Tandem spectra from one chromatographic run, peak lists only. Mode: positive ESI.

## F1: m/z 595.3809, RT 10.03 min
mz|height
127.035|72
200.113|76
246.123|62
287.138|64
327.227|202
361.160|57
446.914|60
509.253|85
543.895|77
595.381|999

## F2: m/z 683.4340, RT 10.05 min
mz|height
283.275|24
327.228|147
331.175|32
376.262|41
435.222|22
453.074|25
598.682|25
624.028|22
644.012|23
683.432|999

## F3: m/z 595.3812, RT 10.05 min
mz|height
155.067|39
257.096|44
327.227|63
347.172|40
392.883|38
405.876|44
469.241|60
509.270|55
515.057|41
595.380|999

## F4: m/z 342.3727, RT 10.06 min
mz|height
105.036|167
167.995|99
174.187|140
222.937|91
253.953|72
258.255|85
279.057|81
324.365|112
340.349|95
342.371|999

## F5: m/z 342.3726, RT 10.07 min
mz|height
163.078|134
174.184|124
175.038|134
256.975|143
263.256|147
268.993|134
294.129|126
311.323|134
322.904|128
342.370|999

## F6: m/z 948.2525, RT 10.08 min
mz|height
154.103|105
234.948|153
325.211|328
327.229|999
328.231|292
331.218|132
332.255|103
470.893|118
644.002|185
759.317|122

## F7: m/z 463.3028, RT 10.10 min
mz|height
142.059|71
168.993|71
186.094|94
195.092|86
199.095|138
215.089|80
337.170|115
401.063|71
449.265|72
463.301|999

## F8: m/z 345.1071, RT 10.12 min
mz|height
105.032|40
156.137|194
162.932|43
168.081|43
235.073|43
266.079|47
300.936|42
342.364|39
343.228|88
345.105|999

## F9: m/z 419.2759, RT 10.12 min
mz|height
155.068|94
191.140|92
219.011|111
284.878|110
289.163|115
342.379|111
345.113|92
354.842|97
378.005|106
419.277|999

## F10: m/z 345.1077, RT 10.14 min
mz|height
156.137|182
163.072|18
189.136|17
215.847|17
229.899|17
246.036|17
303.174|17
343.220|50
343.368|39
345.106|999

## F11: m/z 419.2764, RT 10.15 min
mz|height
111.041|57
171.070|62
199.096|63
231.068|53
293.135|65
333.151|59
346.964|64
350.018|55
417.367|53
419.276|999

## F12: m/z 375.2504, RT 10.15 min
mz|height
239.906|120
253.154|139
262.043|122
297.137|146
326.328|137
331.030|135
345.102|150
351.155|137
373.234|133
375.250|999

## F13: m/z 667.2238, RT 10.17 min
mz|height
104.106|57
156.136|144
309.191|64
343.222|130
344.204|55
345.104|999
346.109|175
415.016|59
506.036|60
635.073|61

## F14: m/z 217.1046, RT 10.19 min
mz|height
129.037|114
133.934|81
143.007|96
172.940|86
174.994|111
175.027|84
193.071|108
200.080|92
211.067|98
217.104|999

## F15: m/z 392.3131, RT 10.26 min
mz|height
184.072|154
249.073|178
272.914|151
288.984|147
295.889|147
338.996|151
359.049|225
360.004|151
367.450|166
392.310|999

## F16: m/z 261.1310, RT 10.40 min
mz|height
137.136|132
162.993|128
203.142|88
222.105|144
240.143|130
241.153|92
257.108|92
258.278|90
259.280|180
261.131|999

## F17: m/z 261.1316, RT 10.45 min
mz|height
161.133|100
184.934|122
195.100|112
196.964|95
203.134|108
224.896|118
226.981|106
237.118|128
259.287|102
261.131|999

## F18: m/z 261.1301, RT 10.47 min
mz|height
98.957|99
177.962|85
196.903|93
217.203|96
219.132|88
222.184|83
222.937|85
240.881|86
259.280|124
261.131|999

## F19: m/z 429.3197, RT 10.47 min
mz|height
191.074|98
248.028|83
279.090|89
281.072|73
347.150|100
358.894|73
370.827|79
407.210|79
426.791|77
429.318|999

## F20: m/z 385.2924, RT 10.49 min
mz|height
162.095|142
188.918|110
220.022|118
258.879|146
281.048|108
327.229|291
329.250|121
334.307|114
344.016|144
385.290|999

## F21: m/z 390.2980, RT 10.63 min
mz|height
155.065|73
198.958|75
247.931|103
283.901|77
337.934|76
349.004|159
360.918|81
369.743|81
371.260|80
390.296|999

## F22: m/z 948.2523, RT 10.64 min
mz|height
156.135|101
323.209|102
325.213|134
327.226|999
328.231|233
345.227|93
600.387|102
644.007|193
645.014|152
858.669|92

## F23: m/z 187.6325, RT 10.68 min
mz|height
105.934|462
119.978|537
138.121|529
145.954|714
148.107|512
149.120|999
150.122|579
158.009|621
170.076|529
181.956|512

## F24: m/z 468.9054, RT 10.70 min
mz|height
282.280|131
308.226|102
319.263|235
319.765|125
326.236|99
338.238|231
344.247|66
356.247|238
357.248|76
468.903|999

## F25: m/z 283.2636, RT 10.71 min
mz|height
143.994|137
158.069|177
165.093|134
167.181|157
202.137|157
228.008|157
239.127|130
247.243|167
280.791|130
283.261|999

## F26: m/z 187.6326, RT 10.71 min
mz|height
97.990|666
100.006|619
105.932|647
118.017|590
134.094|571
145.927|904
145.955|999
149.118|913
164.113|676
175.892|590

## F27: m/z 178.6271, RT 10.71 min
mz|height
97.998|949
98.994|999
100.006|866
106.065|699
109.101|882
110.095|666
110.953|533
128.944|782
129.952|583
131.000|599

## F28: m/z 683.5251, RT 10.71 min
mz|height
338.236|999
339.238|200
356.248|576
357.249|185
374.261|183
384.241|618
385.243|273
386.242|187
637.516|308
683.522|805

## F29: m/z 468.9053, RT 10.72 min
mz|height
282.280|271
308.224|180
319.262|608
319.762|380
326.234|314
328.268|218
338.237|449
356.244|346
357.251|143
468.905|999

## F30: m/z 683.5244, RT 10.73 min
mz|height
338.235|874
339.239|215
356.245|718
384.240|470
385.240|255
386.238|183
401.242|154
609.536|208
637.511|230
683.521|999

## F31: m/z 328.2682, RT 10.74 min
mz|height
191.148|631
223.112|596
244.076|534
274.227|508
286.312|815
287.329|508
305.222|517
310.095|491
326.188|526
326.378|999

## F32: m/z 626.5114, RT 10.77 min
mz|height
291.935|87
322.270|999
323.274|489
324.276|190
325.212|146
327.226|749
328.231|248
329.241|345
623.029|359
624.031|341

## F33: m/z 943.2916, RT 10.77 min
mz|height
322.270|999
323.274|230
327.227|56
644.008|174

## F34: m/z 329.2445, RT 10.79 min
mz|height
108.095|136
120.923|116
133.099|122
218.872|118
257.070|114
286.307|239
287.320|132
311.305|130
327.229|999
329.246|607

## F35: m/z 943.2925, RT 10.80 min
mz|height
322.270|999
323.275|280
324.273|76
326.217|68
327.682|68
644.015|146
681.823|65
770.899|63
796.347|73
932.245|74

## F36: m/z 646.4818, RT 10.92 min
mz|height
96.080|108
111.116|111
325.272|120
327.235|100
338.128|94
545.344|95
594.759|89
615.466|92
644.011|999
644.906|119

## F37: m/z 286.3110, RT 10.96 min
mz|height
117.089|71
158.930|70
163.145|68
203.177|66
243.213|66
245.874|68
262.923|71
268.297|84
284.324|122
286.310|999

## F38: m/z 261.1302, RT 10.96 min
mz|height
111.076|119
135.081|98
197.968|105
203.075|117
210.129|131
227.128|107
241.014|94
258.271|119
259.281|193
261.130|999

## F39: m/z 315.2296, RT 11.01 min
mz|height
122.018|97
132.991|86
145.894|86
174.898|71
246.101|122
247.120|69
257.179|96
284.196|92
313.278|71
315.230|999

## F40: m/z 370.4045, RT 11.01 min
mz|height
217.150|141
301.012|143
316.949|173
327.227|178
340.144|163
347.951|161
349.000|185
350.993|156
358.005|185
370.402|999

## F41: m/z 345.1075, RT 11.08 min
mz|height
156.138|331
195.008|42
224.106|45
250.939|40
296.190|40
312.011|45
320.113|62
328.192|45
343.224|65
345.106|999

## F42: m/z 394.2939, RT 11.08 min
mz|height
184.074|160
261.132|150
262.936|139
282.278|158
304.272|178
315.907|139
342.162|195
348.999|158
386.170|160
394.291|999

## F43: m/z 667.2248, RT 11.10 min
mz|height
156.137|116
345.106|999
346.108|169
347.102|107

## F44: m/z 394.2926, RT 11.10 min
mz|height
128.899|229
282.277|598
304.255|301
314.064|204
328.940|200
340.944|204
349.977|204
360.004|197
380.155|222
394.292|999

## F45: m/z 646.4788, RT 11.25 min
mz|height
147.126|159
224.249|144
253.899|178
271.225|403
322.277|152
325.270|187
343.222|235
345.195|144
506.475|168
644.008|999

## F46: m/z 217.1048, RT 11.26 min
mz|height
128.987|134
129.046|215
161.100|253
171.121|145
174.998|189
176.140|145
191.101|189
194.975|192
211.012|134
217.104|999

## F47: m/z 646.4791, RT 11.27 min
mz|height
233.226|105
271.227|272
278.307|121
297.244|115
325.277|137
505.469|160
537.716|100
622.860|103
644.009|999
646.480|191

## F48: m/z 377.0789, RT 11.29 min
mz|height
192.952|49
221.836|47
224.947|49
229.932|50
243.949|43
244.901|43
374.306|139
375.239|49
375.302|113
377.078|999

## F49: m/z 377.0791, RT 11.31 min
mz|height
156.138|107
169.936|50
184.075|49
203.941|52
243.940|49
283.168|58
374.306|67
375.224|75
375.305|88
377.077|999

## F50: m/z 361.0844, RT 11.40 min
mz|height
116.052|225
130.158|53
172.115|999
173.119|181
174.041|52
174.112|71
321.190|45
329.070|48
330.198|45
361.080|117

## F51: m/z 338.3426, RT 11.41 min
mz|height
116.053|454
172.115|999
173.118|152
174.108|56

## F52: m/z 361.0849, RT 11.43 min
mz|height
116.054|194
172.115|999
173.117|128
225.016|42
361.082|133

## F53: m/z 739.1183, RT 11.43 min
mz|height
116.052|273
172.115|999
173.118|167
401.022|610
402.025|112
403.022|414
404.022|86
419.030|163
421.026|103
739.118|691

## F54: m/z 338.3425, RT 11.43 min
mz|height
116.051|198
172.115|999
173.116|153
174.110|90
316.343|45
336.261|41

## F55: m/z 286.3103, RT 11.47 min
mz|height
105.071|74
131.079|67
159.112|62
159.128|78
216.187|70
229.199|67
245.191|65
269.221|67
271.118|64
286.310|999

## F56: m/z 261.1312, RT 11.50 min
mz|height
132.975|115
172.117|110
173.939|89
211.154|89
222.189|87
231.928|92
235.894|97
247.960|107
252.142|134
261.131|999

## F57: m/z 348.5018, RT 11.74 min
mz|height
135.079|109
191.178|107
287.919|134
303.729|128
307.267|124
307.828|115
309.218|999
310.220|254
323.913|118
327.229|451

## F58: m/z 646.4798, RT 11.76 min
mz|height
264.264|140
271.228|407
297.243|400
325.273|239
376.259|437
378.283|137
505.453|182
626.431|140
644.011|999
646.480|266

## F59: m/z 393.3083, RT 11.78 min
mz|height
162.945|91
175.145|102
224.908|96
226.217|257
244.882|91
261.010|90
342.714|97
351.200|116
374.954|97
393.307|999

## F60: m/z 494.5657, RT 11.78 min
mz|height
231.008|125
282.916|141
288.923|141
324.892|141
343.197|139
343.728|169
433.817|158
461.030|130
467.772|119
494.565|999

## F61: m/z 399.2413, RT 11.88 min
mz|height
223.106|85
243.120|84
321.209|186
337.269|96
339.214|141
340.227|124
357.234|162
381.228|189
392.835|95
399.239|999

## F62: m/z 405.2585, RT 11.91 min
mz|height
124.999|84
135.118|82
172.117|97
184.070|153
265.252|125
266.261|106
337.271|999
338.273|223
346.231|89
403.232|118

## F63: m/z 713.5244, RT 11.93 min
mz|height
339.211|95
381.233|317
382.232|89
397.220|87
399.241|999
400.243|288
401.249|138
414.308|143
417.250|365
711.542|108

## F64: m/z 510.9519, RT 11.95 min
mz|height
310.310|128
347.294|301
347.404|85
347.794|314
354.269|222
356.298|188
356.799|92
366.267|320
384.277|117
510.951|999

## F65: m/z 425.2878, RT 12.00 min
mz|height
178.020|114
191.176|93
240.023|95
257.086|83
265.275|93
350.301|176
388.293|85
421.745|83
423.383|144
425.286|999

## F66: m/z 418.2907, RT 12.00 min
mz|height
162.945|122
214.117|129
350.302|999
351.302|177
364.849|120
366.272|124
370.261|112
386.456|118
399.776|112
416.260|116

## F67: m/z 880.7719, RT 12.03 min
mz|height
135.002|98
262.914|57
350.302|787
351.304|313
491.851|58
553.457|999
554.461|307
555.467|103
817.188|57
838.627|67

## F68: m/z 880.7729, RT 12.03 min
mz|height
350.302|999
351.303|358
352.299|79
416.262|83
553.455|989
554.457|417
555.462|79
556.460|84
723.714|79
879.143|80

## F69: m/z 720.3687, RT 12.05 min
mz|height
172.115|483
173.117|168
182.980|180
184.071|241
204.085|223
350.302|343
351.312|375
393.055|999
394.057|285
397.059|142

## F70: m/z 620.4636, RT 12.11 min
mz|height
290.926|341
371.967|267
393.970|447
413.976|306
415.970|281
455.986|434
475.992|383
477.988|397
540.004|999
558.016|545

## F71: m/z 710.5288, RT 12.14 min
mz|height
116.051|170
172.116|533
173.122|116
174.111|109
184.075|147
383.215|999
384.216|264
385.213|172
449.784|112
535.333|124

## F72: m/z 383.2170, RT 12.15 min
mz|height
116.052|214
172.115|999
173.119|106
174.111|80
383.215|969

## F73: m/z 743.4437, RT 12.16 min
mz|height
116.051|167
172.115|583
173.118|173
228.056|51
383.217|999
383.991|52
384.219|177
385.217|125
433.209|52
506.905|57

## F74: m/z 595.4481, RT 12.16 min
mz|height
173.160|154
299.281|140
303.722|112
309.217|999
310.222|238
311.235|112
327.222|311
344.260|122
387.219|114
533.787|114

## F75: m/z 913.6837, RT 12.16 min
mz|height
158.966|99
172.114|395
173.116|196
174.115|170
383.215|999
384.219|242
385.216|145
553.259|122
567.695|99
802.306|102

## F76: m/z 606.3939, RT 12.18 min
mz|height
124.080|160
135.118|141
226.957|141
323.254|172
335.258|148
453.336|151
465.485|155
538.866|160
604.526|999
606.395|555

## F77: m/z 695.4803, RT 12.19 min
mz|height
116.055|244
157.099|103
172.115|395
174.110|224
335.257|161
354.366|115
383.214|999
384.217|135
385.215|109
692.475|112

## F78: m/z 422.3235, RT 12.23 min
mz|height
140.958|122
188.117|128
310.314|241
331.207|140
365.152|126
367.754|140
367.847|130
376.657|124
420.358|126
422.322|999

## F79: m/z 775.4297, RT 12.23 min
mz|height
184.088|69
185.078|71
335.259|56
382.121|56
399.209|999
400.211|278
401.207|213
465.223|64
628.974|62
630.247|58

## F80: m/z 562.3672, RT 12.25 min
mz|height
156.135|123
174.130|111
275.085|116
327.195|104
434.867|106
462.822|121
559.409|146
560.428|143
560.512|119
562.367|999

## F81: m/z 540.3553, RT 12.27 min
mz|height
159.116|156
253.046|147
269.270|140
312.289|127
338.344|132
479.213|132
536.489|138
537.390|169
538.390|162
540.355|999

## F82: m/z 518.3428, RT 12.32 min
mz|height
280.985|100
282.214|100
315.254|92
339.245|93
366.898|87
440.325|90
478.333|126
478.389|89
516.290|103
518.342|999

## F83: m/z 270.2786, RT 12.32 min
mz|height
111.118|119
119.077|129
121.103|158
131.084|137
133.099|131
135.008|164
189.167|135
203.191|121
213.119|114
270.279|999

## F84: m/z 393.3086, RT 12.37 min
mz|height
115.083|51
158.996|75
167.033|50
300.319|59
329.176|110
331.176|78
353.278|78
355.189|56
372.245|53
393.308|999

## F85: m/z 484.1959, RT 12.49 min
mz|height
172.117|625
396.142|371
398.159|330
424.135|675
425.140|285
440.136|402
441.129|999
442.133|296
443.127|462
484.194|773

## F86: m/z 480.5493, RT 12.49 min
mz|height
172.112|149
285.026|85
340.082|82
424.136|129
439.132|999
440.133|356
441.132|626
443.132|87
478.433|125
480.542|670

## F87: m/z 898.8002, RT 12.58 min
mz|height
172.115|113
200.942|101
404.914|88
446.754|104
522.149|90
522.597|999
523.599|318
524.428|110
615.472|115
779.616|96

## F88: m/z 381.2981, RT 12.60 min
mz|height
152.993|45
163.148|48
172.130|53
184.072|59
197.859|48
208.206|65
226.945|62
244.941|42
331.211|48
381.296|999

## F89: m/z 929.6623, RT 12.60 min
mz|height
116.053|265
172.115|888
173.120|166
174.110|136
280.072|132
369.651|154
399.190|999
400.194|261
553.456|209
561.227|146

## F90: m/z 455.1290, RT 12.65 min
mz|height
116.055|247
149.131|134
172.113|350
173.124|136
180.956|157
267.187|155
415.186|999
416.188|379
452.513|159
455.127|142

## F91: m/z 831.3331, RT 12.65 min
mz|height
116.052|229
172.115|607
173.116|207
184.074|754
393.202|268
415.190|196
439.133|999
440.134|312
441.129|681
652.598|184

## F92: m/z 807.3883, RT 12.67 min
mz|height
116.053|100
172.115|280
415.189|999
416.192|250
417.183|131

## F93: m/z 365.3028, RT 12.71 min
mz|height
145.088|50
149.021|46
185.132|56
196.878|47
236.919|47
253.189|55
264.264|59
363.251|52
363.294|55
365.302|999

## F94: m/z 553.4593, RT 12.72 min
mz|height
107.965|104
196.116|91
201.951|102
284.059|85
298.346|82
497.552|83
517.820|89
550.628|345
551.630|135
553.459|999

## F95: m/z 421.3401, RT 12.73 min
mz|height
145.105|73
172.114|146
184.076|154
201.182|67
245.107|87
318.003|90
382.080|112
400.085|95
418.991|76
421.339|999

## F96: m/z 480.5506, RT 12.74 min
mz|height
107.961|141
172.113|125
184.899|121
187.155|145
435.315|115
439.139|127
477.346|117
478.352|168
478.438|215
480.549|999

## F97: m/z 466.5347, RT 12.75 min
mz|height
150.139|129
187.108|166
194.942|132
242.281|154
243.941|162
294.235|137
311.296|298
351.207|144
464.424|176
466.532|999

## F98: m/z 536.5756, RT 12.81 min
mz|height
187.158|134
195.000|134
282.279|531
283.281|272
301.288|150
312.972|157
477.733|165
533.530|134
534.500|219
536.575|999

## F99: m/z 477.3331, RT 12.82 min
mz|height
135.000|181
150.129|181
163.112|184
167.068|308
360.873|176
439.131|176
474.336|196
474.401|179
475.324|769
477.333|999

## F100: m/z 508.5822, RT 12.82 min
mz|height
155.065|157
278.084|130
281.796|133
343.795|164
405.215|138
467.202|159
468.195|192
506.463|427
506.529|126
508.575|999

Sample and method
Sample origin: Streptococcus vestibularis
Mass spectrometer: maXis
Preparation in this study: Biofilm ethyl acetate extraction, then acetonitrile/methanol; UHPLC Kinetex C18 with maXis qTOF, positive ESI, m/z 100-2000, data-dependent MS/MS.
Sample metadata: material: biofilm extract
Title: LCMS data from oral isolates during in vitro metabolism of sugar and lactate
